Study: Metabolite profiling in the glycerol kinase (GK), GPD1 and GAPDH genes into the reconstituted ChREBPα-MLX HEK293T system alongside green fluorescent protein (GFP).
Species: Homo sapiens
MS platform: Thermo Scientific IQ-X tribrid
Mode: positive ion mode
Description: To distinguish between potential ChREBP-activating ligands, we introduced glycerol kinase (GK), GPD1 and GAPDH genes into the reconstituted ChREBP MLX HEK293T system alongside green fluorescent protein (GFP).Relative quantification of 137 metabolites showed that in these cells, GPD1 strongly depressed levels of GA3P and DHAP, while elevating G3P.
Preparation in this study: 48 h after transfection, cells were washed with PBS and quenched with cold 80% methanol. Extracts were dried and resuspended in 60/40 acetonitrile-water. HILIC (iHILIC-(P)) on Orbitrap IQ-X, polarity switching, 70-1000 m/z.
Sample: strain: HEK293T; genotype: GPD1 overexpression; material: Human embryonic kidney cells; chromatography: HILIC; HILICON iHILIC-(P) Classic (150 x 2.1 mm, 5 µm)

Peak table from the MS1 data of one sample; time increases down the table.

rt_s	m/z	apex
128	344.182	1.4e5
128	162.076	1.4e5
128	206.048	1.4e5
128	224.059	1.2e5
128	493.377	1.2e5
128	345.214	1.1e5
128	250.165	8.8e4
128	265.112	8.4e4
128	286.274	7.3e4
128	182.191	6.4e4
128	391.209	5.0e4
128	350.171	4.4e4
128	175.097	4.3e4
128	252.123	4.3e4
128	262.129	4.1e4
128	147.113	3.4e4
128	84.081	3.4e4
130	162.058	5.0e5
130	277.119	3.4e5
130	491.362	2.8e5
130	176.092	2.5e5
130	285.091	2.4e5
130	281.150	1.5e5
130	247.111	1.3e5
130	216.123	1.3e5
130	250.129	1.0e5
130	208.097	8.8e4
130	110.060	8.2e4
130	210.112	6.2e4
130	298.187	6.1e4
130	240.123	5.9e4
131	134.081	6.0e5
131	286.177	5.1e5
131	188.128	3.0e5
131	235.118	2.1e5
131	207.124	2.0e5
131	272.259	9.7e4
131	162.113	6.6e4
131	173.129	5.6e4
133	226.129	6.6e5
133	189.124	6.1e5
133	189.053	5.8e5
133	160.043	5.0e5
133	163.097	4.6e5
133	219.134	4.4e5
133	190.108	4.4e5
133	191.092	4.3e5
133	316.187	4.1e5
133	296.136	3.2e5
133	357.214	3.1e5
133	260.161	2.1e5
133	226.181	2.1e5
133	234.134	2.0e5
133	169.097	1.9e5
133	300.156	1.9e5
133	312.192	1.8e5
133	397.209	1.6e5
133	366.214	1.6e5
133	380.257	1.4e5
133	344.164	1.3e5
133	103.039	1.2e5
133	213.124	1.2e5
133	87.044	1.0e5
133	294.145	9.9e4
133	272.161	9.5e4
133	100.022	8.8e4
133	195.977	6.5e4
133	214.108	6.4e4
133	217.119	4.6e4
133	220.064	4.6e4
133	218.139	4.3e4
134	460.358	4.5e5
134	203.103	4.3e5
134	170.081	3.4e5
134	288.218	3.2e5
134	200.103	2.1e5
134	241.059	1.8e5
134	185.092	1.7e5
134	173.092	1.5e5
134	154.086	1.4e5
134	156.102	1.4e5
134	225.085	1.2e5
134	343.198	1.2e5
134	286.140	7.6e4
134	304.151	5.5e4
136	247.167	3.8e5
136	226.083	2.1e5
136	360.275	9.7e4
137	125.071	3.7e5
137	250.988	1.4e5
137	156.077	7.5e4
137	436.230	6.8e4
137	298.347	4.5e4
139	132.077	1.0e5
139	111.055	6.6e4
140	99.055	2.4e5
142	194.085	1.5e5
142	187.108	8.7e4
144	176.128	5.3e4
145	509.186	6.0e4
147	220.131	6.1e4
150	298.090	1.7e5
150	123.049	1.3e5
150	80.050	9.5e4
150	123.062	9.1e4
150	298.082	6.0e4
150	123.064	4.3e4
152	286.177	1.5e5
152	146.060	3.4e4
153	123.057	2.9e5
153	123.059	2.6e5
153	123.050	1.7e5
153	97.040	4.0e4
155	161.092	5.3e5
155	238.071	2.7e5
155	233.113	1.4e5
155	96.044	5.5e4
156	326.208	4.8e5
156	166.098	9.7e4
156	402.071	6.2e4
156	74.524	4.4e4
156	74.525	4.1e4
156	314.092	3.9e4
156	140.071	3.8e4
158	197.104	1.3e5
158	186.076	7.2e4
158	148.097	4.3e4
158	344.164	4.2e4
158	97.076	3.7e4
159	147.077	4.4e5
164	83.060	4.3e5
164	160.043	4.0e5
164	219.134	2.7e5
164	226.129	2.6e5
164	163.097	1.6e5
164	191.092	1.6e5
164	82.053	5.9e4
164	330.166	5.3e4
164	221.096	3.9e4
164	96.056	3.4e4
166	158.081	4.6e5
166	203.103	4.3e5
166	189.124	4.2e5
166	102.128	3.8e5
166	134.027	3.7e5
166	226.082	3.7e5
166	220.108	3.4e5
166	178.053	3.2e5
166	125.071	2.7e5
166	274.140	2.7e5
166	114.055	2.5e5
166	132.066	2.4e5
166	148.043	2.4e5
166	312.192	2.4e5
166	241.059	2.2e5
166	316.187	2.1e5
166	357.214	2.0e5
166	200.103	1.7e5
166	250.129	1.5e5
166	226.180	1.5e5
166	204.087	1.5e5
166	460.357	1.3e5
166	160.097	1.2e5
166	300.156	1.0e5
166	173.092	1.0e5
166	110.071	9.4e4
166	371.316	9.3e4
166	312.096	9.2e4
166	286.140	8.7e4
166	235.119	8.7e4
166	306.264	8.4e4
166	88.022	7.1e4
166	247.058	6.7e4
166	397.209	6.5e4
166	274.202	6.5e4
166	200.184	6.5e4
166	427.219	5.8e4
166	112.076	5.6e4
166	126.055	5.5e4
166	247.129	5.3e4
166	238.108	5.1e4
166	369.214	4.9e4
166	380.257	4.0e4
166	383.230	4.0e4
166	421.174	3.9e4
167	124.087	5.1e5
167	247.167	3.5e5
167	188.092	3.2e5
167	81.045	2.7e5
167	225.085	2.0e5
167	260.161	2.0e5
167	185.092	1.5e5
167	247.111	1.5e5
167	269.161	1.4e5
167	156.102	1.1e5
167	217.082	1.1e5
167	141.066	1.1e5
167	272.161	9.7e4
167	296.123	9.1e4
167	332.244	8.2e4
